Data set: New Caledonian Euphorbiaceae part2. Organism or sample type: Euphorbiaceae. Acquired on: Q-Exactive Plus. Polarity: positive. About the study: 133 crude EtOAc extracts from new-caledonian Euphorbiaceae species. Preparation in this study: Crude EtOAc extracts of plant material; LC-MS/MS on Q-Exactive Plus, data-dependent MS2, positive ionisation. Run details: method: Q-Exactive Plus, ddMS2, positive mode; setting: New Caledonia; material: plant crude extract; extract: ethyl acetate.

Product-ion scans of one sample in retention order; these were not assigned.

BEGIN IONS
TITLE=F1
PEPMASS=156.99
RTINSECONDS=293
74.9381 313
78.9975 122
92.9484 104
97.0079 212
106.9922 613
115.9642 999
125.0026 683
133.9746 168
END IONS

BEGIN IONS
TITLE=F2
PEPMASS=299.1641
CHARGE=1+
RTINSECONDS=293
54.0671 30
55.0547 37
69.0705 263
74.9710 34
77.9778 30
81.0705 63
95.0857 40
109.1014 66
121.1012 33
133.1001 34
138.1373 36
147.0440 84
163.0391 33
171.0797 39
173.0608 48
173.0957 75
186.1013 46
187.1120 65
188.8409 33
197.0965 135
199.1119 155
201.0543 45
201.0908 304
203.1063 306
213.0898 59
215.1063 439
225.0911 192
226.0930 41
243.1014 386
261.1115 194
281.1528 140
299.1642 999
END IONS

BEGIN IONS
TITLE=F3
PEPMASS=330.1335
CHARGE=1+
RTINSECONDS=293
300.0860 999
301.0898 86
315.1097 144
330.1330 112
END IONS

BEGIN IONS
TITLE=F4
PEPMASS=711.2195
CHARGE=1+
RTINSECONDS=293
76.0434 24
133.0433 29
151.0388 215
187.1289 25
293.0793 93
321.1119 50
339.1224 118
353.1360 47
371.1518 36
381.1295 198
382.1400 56
385.1665 31
413.1583 156
441.9362 31
487.1013 28
499.1194 26
711.2252 999
END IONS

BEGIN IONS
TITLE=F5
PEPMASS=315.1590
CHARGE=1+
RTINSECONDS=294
60.0450 56
83.0132 74
161.0232 54
161.0593 30
167.0864 42
185.0961 67
187.0387 297
187.0750 54
195.0804 51
199.0750 153
213.0913 56
215.1068 71
223.0754 299
241.0854 999
242.0894 98
243.1012 52
259.0959 79
286.0703 159
300.0863 52
301.0934 61
315.1586 644
END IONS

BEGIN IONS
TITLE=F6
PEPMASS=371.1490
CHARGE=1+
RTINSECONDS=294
137.0598 34
151.0388 300
159.0803 32
223.1113 164
251.1065 162
252.1124 34
253.0861 36
268.0724 39
268.1082 31
268.2629 68
269.0802 33
270.0883 227
283.0960 999
283.1323 868
284.1027 290
284.1355 74
285.1078 85
293.1169 31
296.1042 56
310.1192 47
311.1273 191
END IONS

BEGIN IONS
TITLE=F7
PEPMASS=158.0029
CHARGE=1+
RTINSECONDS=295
55.9351 101
74.9380 107
76.9334 48
78.9975 170
92.9484 38
97.0079 309
102.0916 51
106.9922 928
115.9642 308
117.9596 165
125.0025 999
128.9507 132
133.9746 48
135.9453 64
146.9613 41
END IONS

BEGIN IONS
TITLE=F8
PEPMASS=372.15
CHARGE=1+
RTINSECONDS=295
137.0594 55
151.0388 336
152.0425 41
159.0806 41
223.1115 156
224.1141 50
251.1064 158
252.1109 65
254.2472 191
268.0739 53
268.1086 40
268.2629 56
270.0880 224
271.0911 64
283.0962 999
283.1324 847
284.0999 336
284.1358 321
285.1068 97
296.1037 64
311.1272 194
312.1312 64
END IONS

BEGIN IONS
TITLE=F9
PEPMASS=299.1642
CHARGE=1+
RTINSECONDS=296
55.0548 34
57.0705 241
65.9791 67
67.0547 97
69.0704 179
81.0703 175
83.0862 32
85.0651 83
91.0548 33
93.0701 93
95.0858 84
97.0652 208
107.0860 47
109.1011 47
111.0806 174
147.0439 368
147.0800 42
153.1272 653
163.0388 48
171.0804 45
173.0963 33
181.0495 42
197.0960 47
199.0753 654
199.1116 76
200.0791 50
201.0911 84
211.1119 84
219.1010 129
225.0906 384
243.1012 999
244.1044 83
261.1108 260
280.2609 34
281.1534 121
299.1638 728
END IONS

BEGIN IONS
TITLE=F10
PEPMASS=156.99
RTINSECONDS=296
74.9380 313
78.9975 118
92.9484 97
97.0079 231
106.9922 608
115.9642 999
125.0025 670
133.9746 163
END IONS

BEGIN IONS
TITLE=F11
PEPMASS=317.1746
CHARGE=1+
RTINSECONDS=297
57.0703 64
60.0449 54
69.0705 43
85.0654 35
93.0703 57
97.0651 306
106.0867 38
111.0806 405
147.0440 88
149.0964 32
153.1273 999
154.1306 41
203.0339 100
204.0367 133
285.1455 86
286.0696 33
END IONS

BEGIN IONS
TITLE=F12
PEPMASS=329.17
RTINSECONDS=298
63.9248 151
74.0606 40
199.1119 60
215.1065 56
225.1280 47
227.1067 96
239.1433 38
241.1589 37
251.1421 47
269.1533 59
283.1689 48
293.1524 32
300.0863 999
311.1633 64
315.1100 111
329.1744 91
END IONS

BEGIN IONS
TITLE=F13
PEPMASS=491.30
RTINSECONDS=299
65.8831 30
121.0651 118
193.0494 363
205.0491 33
223.0959 38
229.0859 31
235.0967 31
247.0962 354
265.1068 999
266.1104 106
END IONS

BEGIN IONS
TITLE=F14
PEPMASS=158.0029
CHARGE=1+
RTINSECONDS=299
55.9351 99
74.9380 102
76.9334 43
78.9975 170
92.9485 32
97.0079 314
102.0915 42
106.9922 923
115.9642 274
117.9596 141
125.0025 999
128.9507 133
133.9746 46
135.9453 59
146.9611 37
END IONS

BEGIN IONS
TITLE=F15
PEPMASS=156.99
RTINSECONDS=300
74.9380 318
78.9975 111
92.9484 103
97.0079 207
106.9922 592
115.9642 999
125.0026 652
133.9746 175
END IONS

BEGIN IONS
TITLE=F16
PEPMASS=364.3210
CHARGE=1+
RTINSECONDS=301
88.0759 89
91.0545 999
92.0578 33
102.0915 53
118.0863 55
242.2471 135
254.2470 40
256.2630 598
257.2679 38
272.2578 381
364.3202 287
END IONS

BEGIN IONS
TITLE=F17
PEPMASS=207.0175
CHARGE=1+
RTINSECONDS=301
115.9641 999
133.9745 225
174.9846 70
184.9689 349
END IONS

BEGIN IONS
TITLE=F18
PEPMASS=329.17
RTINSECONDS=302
243.1012 999
244.1046 72
268.2630 599
300.0863 444
314.0777 31
315.1100 68
END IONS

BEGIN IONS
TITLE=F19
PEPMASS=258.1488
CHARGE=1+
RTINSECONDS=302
172.0755 102
202.0860 999
203.0895 77
258.1485 208
END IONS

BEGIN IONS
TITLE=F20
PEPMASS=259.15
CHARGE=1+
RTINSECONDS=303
172.0755 130
202.0861 999
203.0895 279
259.1516 78
END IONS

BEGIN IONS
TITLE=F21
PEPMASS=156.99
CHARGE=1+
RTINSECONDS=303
74.9381 305
78.9975 97
92.9484 100
97.0079 180
106.9922 548
115.9642 999
125.0026 607
133.9746 171
END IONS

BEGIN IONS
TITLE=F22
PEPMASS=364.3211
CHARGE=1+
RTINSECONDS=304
88.0762 78
91.0546 999
92.0582 30
102.0916 54
118.0864 53
242.2475 131
254.2479 36
256.2631 525
257.2668 39
272.2581 333
364.3206 283
END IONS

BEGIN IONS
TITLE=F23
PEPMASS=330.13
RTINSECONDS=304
74.0606 83
243.1014 440
244.1047 109
268.2627 131
300.0863 999
301.0898 75
315.1100 121
330.1342 96
END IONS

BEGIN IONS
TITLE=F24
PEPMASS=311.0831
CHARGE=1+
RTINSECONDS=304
95.0494 51
98.0968 49
217.0412 90
233.0359 80
235.0517 999
236.0550 71
254.0808 112
311.0829 305
END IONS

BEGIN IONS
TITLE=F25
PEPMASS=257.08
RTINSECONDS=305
172.0756 92
202.0861 999
242.0571 395
243.0611 35
257.0805 401
END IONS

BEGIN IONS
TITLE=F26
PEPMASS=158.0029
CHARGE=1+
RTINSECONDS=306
55.9351 87
74.9381 115
76.9335 49
78.9975 172
92.9485 35
97.0079 320
102.0916 47
106.9922 895
115.9643 297
117.9597 154
125.0026 999
128.9508 116
133.9746 54
135.9454 56
135.9700 31
146.9613 34
END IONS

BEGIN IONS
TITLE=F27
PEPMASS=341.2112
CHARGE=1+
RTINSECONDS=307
64.9165 38
64.9204 48
69.0704 84
81.0702 37
93.0704 37
95.0859 43
107.0856 44
109.1014 109
121.1013 74
135.1166 40
147.0441 41
163.0388 51
165.0544 80
173.0958 47
177.0545 72
181.0494 55
201.0908 293
203.1066 96
217.0854 39
219.1014 999
220.1046 40
225.1269 42
229.0858 72
239.1426 54
267.1375 85
285.1482 187
303.1593 39
323.2000 100
341.2106 915
END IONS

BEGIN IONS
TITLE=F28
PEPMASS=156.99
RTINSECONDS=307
74.9380 306
78.9975 100
92.9484 96
97.0079 170
106.9922 500
115.9642 999
125.0025 562
133.9746 176
END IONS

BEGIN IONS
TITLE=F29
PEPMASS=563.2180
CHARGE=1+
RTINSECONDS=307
64.0454 35
242.0808 44
254.0808 148
256.0964 100
266.0808 103
280.0964 99
292.0965 59
308.1277 84
322.1432 999
323.1465 113
475.1276 48
489.1442 49
507.1541 45
END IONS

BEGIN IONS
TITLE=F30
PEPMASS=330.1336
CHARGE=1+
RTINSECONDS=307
74.0604 38
268.2626 31
300.0862 999
301.0891 91
315.1098 123
316.1070 67
330.1328 115
END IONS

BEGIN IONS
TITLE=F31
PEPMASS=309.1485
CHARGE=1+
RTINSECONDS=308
65.8829 40
69.0339 183
69.0702 37
83.0495 91
197.0958 85
209.0959 42
211.1115 48
223.1116 85
224.1194 45
225.1256 38
233.0950 46
234.1035 71
239.1057 41
239.1432 170
248.1193 231
249.1270 293
251.1066 597
252.1140 287
263.1427 249
265.1225 89
266.1296 999
267.1372 999
268.1412 97
276.1147 35
281.1533 181
291.1376 48
294.1238 143
309.1479 94
END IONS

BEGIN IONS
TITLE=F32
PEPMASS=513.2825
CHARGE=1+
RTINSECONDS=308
63.9662 400
109.0625 127
111.0420 147
162.1020 40
179.1044 105
180.1121 198
193.1200 102
274.0801 219
287.0887 999
288.0936 99
299.0883 484
341.1347 247
342.1424 377
343.1493 177
355.1514 52
385.1625 394
444.2104 124
445.2185 336
446.2221 40
471.2704 40
513.2789 95
END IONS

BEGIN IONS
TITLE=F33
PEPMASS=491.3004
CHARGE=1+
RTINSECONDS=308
63.9036 537
69.0706 34
74.0605 64
193.0499 355
217.0854 33
223.0953 45
247.0961 302
248.0992 38
265.1065 999
266.1105 63
318.1840 35
END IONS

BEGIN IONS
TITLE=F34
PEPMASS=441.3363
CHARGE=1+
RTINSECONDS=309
57.0704 121
64.0329 125
67.0548 97
69.0704 144
81.0703 740
83.0859 129
85.0653 108
93.0703 67
95.0858 965
97.1016 87
107.0857 108
109.1013 469
119.0855 85
121.1014 174
123.1168 444
133.1014 91
135.1169 135
137.1324 999
145.1009 94
147.1167 86
149.1323 138
157.1013 73
159.1169 111
161.1316 77
163.1481 63
171.1167 92
173.1325 122
177.1266 94
179.1798 61
185.1323 110
187.1479 109
199.1482 155
215.1431 185
217.1583 80
223.1322 71
227.1799 103
END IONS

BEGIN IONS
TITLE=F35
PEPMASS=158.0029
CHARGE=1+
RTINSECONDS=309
55.9351 92
74.9380 135
76.9335 63
78.9975 182
92.9484 38
97.0079 317
102.0916 49
106.9922 923
115.9642 350
117.9596 193
125.0025 999
128.9507 116
133.9745 59
135.9454 53
135.9699 34
END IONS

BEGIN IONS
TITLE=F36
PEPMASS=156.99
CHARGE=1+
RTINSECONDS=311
74.9381 320
78.9975 103
92.9485 100
97.0080 189
106.9922 524
115.9643 999
125.0026 583
133.9747 160
END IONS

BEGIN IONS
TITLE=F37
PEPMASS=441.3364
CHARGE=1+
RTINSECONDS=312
57.0705 105
67.0548 133
69.0703 199
81.0703 679
85.0652 66
93.0701 163
95.0858 999
107.0855 153
109.1014 489
119.0852 129
121.1011 160
123.1171 388
131.0859 59
133.1012 154
135.1166 182
137.1323 978
138.1354 58
145.1012 67
147.1165 132
149.1324 63
159.1170 57
161.1322 110
171.1172 62
173.1321 64
175.1481 58
177.1273 57
185.1324 139
187.1479 70
189.1278 59
189.1636 66
191.1788 63
199.1489 110
201.1271 73
201.1645 56
215.1430 144
227.1781 68
END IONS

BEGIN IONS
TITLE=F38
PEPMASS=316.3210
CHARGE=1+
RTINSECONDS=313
57.0705 147
70.0657 87
71.0860 105
85.1016 65
88.0761 296
97.0650 29
106.0865 694
109.0648 29
298.3093 30
316.3205 999
END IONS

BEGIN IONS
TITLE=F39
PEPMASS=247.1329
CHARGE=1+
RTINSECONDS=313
69.0704 175
119.0492 35
147.0439 999
148.0473 65
159.0440 81
215.1064 127
END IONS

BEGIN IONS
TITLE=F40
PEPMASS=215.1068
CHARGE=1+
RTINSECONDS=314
69.0704 243
119.0492 156
141.0002 44
147.0439 999
148.0472 58
159.0439 202
215.1066 161
END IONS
